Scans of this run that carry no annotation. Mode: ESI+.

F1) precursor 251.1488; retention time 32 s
98.0619 13
98.9883 13
110.0710 33
125.0698 22
137.9505 15
139.9634 14
149.9028 14
150.0856 12
154.0726 12
159.9641 12
166.0546 21
167.1167 41
178.1329 24
179.0560 12
181.9813 14
184.9709 14
194.1359 13
195.1126 100
204.1558 15
208.8921 12
209.9721 14
216.1451 16
217.1469 12
223.1530 14
234.1182 15
238.1151 14
249.1422 13
251.1487 66

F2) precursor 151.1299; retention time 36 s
91.0549 3
104.0062 3
106.0643 3
107.0689 3
108.0742 4
110.0086 4
110.9818 3
118.9184 3
120.0791 7
121.0854 3
122.1021 8
132.0038 3
134.0954 35
134.1183 3
135.1040 100
136.1084 6
136.9286 4
141.0203 3
148.1065 4
151.1303 27

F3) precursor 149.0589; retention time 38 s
91.0549 6
93.0848 5
96.0771 4
103.0537 8
106.0018 3
106.0653 6
107.0463 5
107.9315 4
107.9914 7
108.0494 5
110.0111 4
118.9249 4
118.9770 5
119.0312 4
119.0703 3
120.0826 12
122.0136 3
122.0927 6
124.0112 6
131.0544 5
132.0031 11
134.0947 45
135.1028 100
136.0446 3
136.1098 10
136.9356 4
137.0334 3

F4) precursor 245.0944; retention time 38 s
97.0275 9
98.9741 9
103.0524 9
107.0030 8
120.0804 51
121.0831 10
125.0685 11
136.9293 11
152.1236 9
153.0972 9
154.0712 8
154.1011 11
166.0861 23
167.0872 10
169.0972 13
172.9535 8
174.9914 11
181.0974 100
182.0961 23
182.9410 14
189.0150 11
189.0560 9
197.1226 9
207.1412 11
217.9630 11
221.9714 9
227.0497 12
234.9991 9

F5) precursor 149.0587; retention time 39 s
96.9609 3
102.0548 2
103.0615 4
104.0022 2
106.0055 5
106.0725 3
107.0504 2
108.0783 4
117.0571 2
118.0713 3
119.0703 2
120.0518 2
120.0788 6
121.0857 2
126.9630 2
128.9802 3
130.9678 2
132.0031 5
132.0748 3
134.0950 36
135.1039 100
136.1068 5
136.9263 3
146.9969 2
147.0945 2

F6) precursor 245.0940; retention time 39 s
96.9491 11
103.0507 14
105.0297 11
111.1139 14
118.9227 12
120.0805 27
121.0888 13
125.0705 25
127.0505 11
133.1015 11
139.0092 12
149.0585 11
152.0598 13
155.9695 11
160.0296 11
166.0874 18
170.9157 13
181.0968 100
182.1005 12
187.9685 12
189.1409 11
191.0700 14
198.1382 24
205.0498 13
214.9938 12
218.1217 14
222.9926 14
227.0839 11

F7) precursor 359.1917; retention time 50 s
86.0548 6
143.1153 7
163.0745 11
171.1147 10
174.0082 6
183.1430 6
189.0068 13
189.0871 100
194.0720 5
240.1280 6
247.0170 6
256.0184 6
256.9396 6
268.9766 6
269.1039 6
284.8653 6
285.9008 7
286.1407 6
287.1034 7
293.9625 7
298.0783 8
300.8714 6
313.9773 6
317.0032 6
318.9998 6
330.1664 6
340.8948 6
343.1694 6

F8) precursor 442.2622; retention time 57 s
133.0579 12
150.8963 11
159.0718 10
163.1083 10
188.1077 13
189.0835 10
191.0673 12
213.0871 21
222.9391 10
227.0678 11
230.1120 100
231.1136 11
256.8758 10
259.0910 11
266.0989 14
285.0568 14
286.9652 11
290.8214 12
322.1549 16
322.9770 11
329.1763 11
352.1548 11
364.8479 17
407.1872 13
407.8701 12
414.1887 12
414.6911 13
440.1223 15

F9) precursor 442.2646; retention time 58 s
77.9419 13
115.9550 11
128.1070 11
133.0578 11
150.0711 17
166.0598 11
167.0898 10
169.1335 10
180.9866 15
185.0873 12
185.1658 10
187.0746 11
192.8872 15
213.1652 13
223.0699 15
230.1148 100
231.1121 24
256.1235 12
293.0895 11
314.0654 15
329.1786 14
352.1531 11
355.4249 11
366.0006 14
373.8170 14
393.1814 16
423.2046 13
432.2019 16

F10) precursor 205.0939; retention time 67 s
115.0481 16
117.0569 11
117.9372 6
118.0635 42
123.1153 7
128.0554 7
128.9870 11
130.0645 10
132.0799 24
137.0171 6
142.0642 7
142.9530 6
143.0728 24
144.0800 11
145.0824 9
146.0593 57
147.0616 14
149.9736 6
159.0900 16
160.1001 6
161.0812 7
163.9462 6
170.0588 10
182.9818 6
187.9985 6
188.0696 100
189.0719 29
203.0550 6

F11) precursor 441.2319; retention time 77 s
116.0733 15
117.0743 12
155.0810 11
169.1334 25
170.1422 16
197.1279 36
199.8480 15
201.1234 21
203.8631 13
227.1011 29
228.1048 19
230.8531 11
239.0374 11
239.1051 10
245.1137 41
260.9427 11
286.1094 14
297.9236 15
326.1741 36
327.1860 10
344.1803 11
360.9315 12
371.6842 14
398.1615 14
405.1655 11
407.3437 11
424.2329 10
441.2343 100

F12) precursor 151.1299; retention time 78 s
99.9646 4
104.0489 5
105.0544 3
106.9907 6
107.0504 6
107.0721 5
110.0048 4
118.0640 5
119.9689 2
120.0760 6
122.0576 6
125.9625 4
128.0169 4
132.0025 10
132.9591 5
133.0900 5
134.0965 24
134.9447 4
135.1029 100
136.1080 14
145.9742 6
151.1291 24

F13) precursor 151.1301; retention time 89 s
95.0789 4
106.0048 4
107.0709 3
115.0524 5
119.0790 4
120.0807 17
122.0930 11
132.0009 11
134.0958 33
134.9423 6
135.1034 100
136.1040 4
136.9029 5
138.1165 5
151.1297 31

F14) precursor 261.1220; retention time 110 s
98.0575 13
107.0487 25
113.0727 26
118.0626 15
119.0480 12
134.0583 13
136.0766 33
137.0381 12
137.1359 13
146.9945 14
147.0448 13
152.9494 14
154.0728 18
154.9374 13
155.0066 12
155.0807 23
160.0648 13
162.9354 13
174.9809 12
188.1070 14
193.9722 13
195.9591 14
206.1027 11
217.1440 15
219.9346 12
234.1456 17
250.9928 18
261.1207 100

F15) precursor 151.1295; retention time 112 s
107.0710 5
110.9713 7
111.0131 8
116.9322 6
120.0831 9
121.0832 7
128.9870 7
129.9902 5
131.9994 9
132.0793 9
132.9293 7
134.0947 26
135.1043 100
136.1055 22
137.1103 7
148.1100 5
151.1297 35

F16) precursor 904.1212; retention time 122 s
155.0785 6
233.1327 4
237.0845 4
283.1019 27
284.1059 8
285.0231 5
486.1872 4
491.9837 3
507.9321 4
521.8954 3
575.9301 3
606.9913 4
619.7572 4
644.0087 100
644.1157 3
645.0147 27
646.0134 6
655.4694 3
660.1296 4
668.8459 3
676.8268 3
677.8058 3
705.9207 4
716.9515 4
731.6163 4
761.8856 5
773.4930 5
777.9662 4

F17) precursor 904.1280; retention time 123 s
261.1196 7
279.0938 9
282.1075 6
283.1016 35
284.1070 16
372.0834 7
452.0108 7
548.0024 8
548.6036 8
583.9148 9
596.1453 7
609.8977 7
642.9951 9
643.2171 9
644.0082 100
644.6059 6
645.0161 29
645.9931 7
646.0384 8
660.3497 6
737.5769 10
746.7560 7
747.4251 7
790.8534 7
799.2935 9
803.5422 7
807.3315 6
860.3284 10

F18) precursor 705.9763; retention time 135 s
123.9979 12
250.1359 9
286.9178 10
337.0583 9
392.8894 10
494.8306 11
506.8605 9
512.9409 8
516.5306 9
530.6521 8
544.3557 11
551.9507 11
554.9753 11
556.8616 11
567.0237 9
568.9352 8
575.8631 14
582.0165 9
589.7964 8
602.0174 9
603.0309 9
607.1677 12
619.9603 10
622.0150 10
644.0099 100
645.0103 16
646.0060 8
705.9810 11

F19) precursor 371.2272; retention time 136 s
143.0863 12
145.0571 12
155.0856 22
169.1319 14
187.1290 11
197.0918 11
209.1338 11
215.1370 100
216.1417 20
221.9388 14
226.1599 11
227.1457 11
252.1039 12
252.9514 12
254.9241 11
267.2721 11
272.1604 21
273.1656 14
282.0840 11
290.9168 19
300.9576 13
319.0367 11
324.2299 12
331.0057 11
339.1405 12
341.2328 12
357.9996 13
371.2284 30

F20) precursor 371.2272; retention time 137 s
127.0840 22
154.0812 7
155.0815 15
157.0978 15
165.0048 10
169.1374 8
191.9595 8
215.1383 100
248.9883 8
249.9408 8
254.1510 8
256.1330 12
272.1584 36
288.9238 8
289.1020 8
295.9482 10
316.9323 8
319.9901 10
320.1112 8
325.9631 9
335.0772 8
338.9989 9
339.9913 8
349.0006 13
353.9829 8
357.4164 9
365.7607 8
371.2267 41

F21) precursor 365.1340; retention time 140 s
127.0908 17
130.1060 14
164.9050 14
181.0508 13
182.9060 14
199.0693 18
204.9300 14
209.9548 11
212.1116 16
214.0406 13
224.8747 15
233.0353 13
243.0976 14
245.9483 12
248.0251 18
251.0116 16
267.2590 17
283.1244 14
287.1606 14
315.9480 23
317.2086 15
321.0518 12
324.2370 15
326.9591 16
328.0252 18
349.3799 13
363.2263 15
365.1374 100

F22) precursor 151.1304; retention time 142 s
91.0511 5
95.0828 5
120.0827 7
122.0158 8
122.0927 5
124.0134 5
128.0162 6
132.0026 9
132.0222 5
132.0816 7
133.0096 5
133.8464 5
134.0936 23
134.9377 4
135.1033 100
135.1297 3
136.1041 7
137.1103 4
140.8596 4
148.1100 6
151.1320 7

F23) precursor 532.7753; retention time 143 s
109.0779 7
110.0716 6
128.0869 7
155.0794 12
190.0809 7
208.1133 7
214.1163 6
224.0995 13
242.1141 7
311.1448 8
311.1764 7
312.1698 9
329.1942 7
331.1579 6
371.1771 9
378.7737 8
379.6768 6
398.2012 10
446.1231 7
455.7376 10
467.2657 9
471.1567 8
481.4680 8
495.2491 7
501.0035 7
512.5173 8
525.7672 7
532.7722 100

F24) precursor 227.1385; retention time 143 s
54.8952 10
97.9669 10
113.9620 11
114.0920 17
115.0588 13
118.9705 10
125.0724 19
126.0720 14
126.9607 14
133.9731 11
136.1101 27
138.0775 10
143.0030 10
145.9340 14
148.9346 12
153.0652 12
153.1011 11
157.0950 12
161.9692 11
166.9432 13
167.9785 17
168.0714 11
169.9135 11
170.9683 19
181.0938 42
182.0941 11
207.9813 11
227.1371 100

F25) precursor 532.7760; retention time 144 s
118.0842 14
127.0459 14
127.0843 24
143.0744 17
155.0861 14
181.1312 13
185.1198 14
243.1100 24
243.1628 17
250.1673 15
272.1683 15
272.8911 14
288.9880 18
291.9730 14
297.1546 14
306.2737 14
364.0081 16
396.1902 14
416.6832 13
483.8159 16
487.9351 14
493.9146 14
497.2596 21
504.2248 14
526.3011 15
530.2945 35
531.2693 15
532.7778 100

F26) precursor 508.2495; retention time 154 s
110.0712 34
143.1245 7
169.0637 6
170.0640 7
178.1438 7
209.1051 7
227.1133 19
228.1198 8
234.1305 7
251.1411 7
252.1546 6
259.1295 6
281.9371 8
291.9868 7
300.3539 8
337.1498 6
337.9543 6
339.8741 6
359.2360 6
374.8912 7
376.8552 8
419.2110 6
421.1602 12
443.1438 6
465.8928 8
483.8512 7
490.2374 6
508.2522 100

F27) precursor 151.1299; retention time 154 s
91.0511 5
104.0083 5
110.9756 6
120.0788 11
121.0833 5
123.0689 5
128.9848 5
132.0022 10
133.8396 3
134.0951 19
134.9431 5
135.1027 100
135.9105 3
136.1051 8
147.0004 6
148.1125 6
151.1298 21

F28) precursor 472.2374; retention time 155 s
107.9646 8
127.0850 18
129.1001 8
143.0816 8
143.1160 12
148.0616 8
155.0814 9
170.0407 15
171.1064 8
174.9863 8
186.9658 8
208.1393 10
282.1376 8
302.1340 100
303.1354 17
324.0510 10
331.1255 10
339.4156 9
359.2058 8
359.6699 9
367.8116 8
384.0482 8
403.1132 8
416.1475 8
423.6512 8
432.1152 9
470.2200 8
472.2365 13

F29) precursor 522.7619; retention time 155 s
101.1060 11
129.1001 18
131.1205 11
159.0719 12
177.0987 20
208.0923 12
229.0997 12
235.0908 20
255.1404 13
292.1074 12
318.1296 30
319.1318 20
351.1394 15
375.1749 15
409.1373 13
434.1779 11
436.9233 14
440.9052 12
448.4847 12
455.2238 12
474.1554 12
482.1851 12
485.2034 17
485.6653 12
501.7256 13
513.7438 12
520.2011 12
522.7626 100

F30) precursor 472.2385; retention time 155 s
118.0238 8
142.0669 11
143.1197 9
171.1141 10
187.0719 8
189.0890 9
190.0892 8
193.1333 8
255.0955 9
268.1678 9
277.0495 10
296.0134 13
302.1335 100
303.1355 17
304.1492 9
323.0987 9
331.2268 11
333.0512 11
353.1025 10
354.9412 9
365.1331 9
370.8752 10
372.1794 8
408.0833 9
422.6973 11
423.6553 10
469.7066 9
472.2418 30

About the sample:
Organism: Actinomyces naeslundii
Instrument: maXis
Preparation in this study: Biofilm cultures extracted with ethyl acetate, then acetonitrile/methanol; UHPLC Kinetex C18 column, Bruker maXis qTOF, ESI positive mode, m/z 100-2000, data-dependent MS/MS.
Run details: medium: SHI medium; material: bacterial culture extract; time: 24 h
Title: Actinomyces naeslundi oral isolate
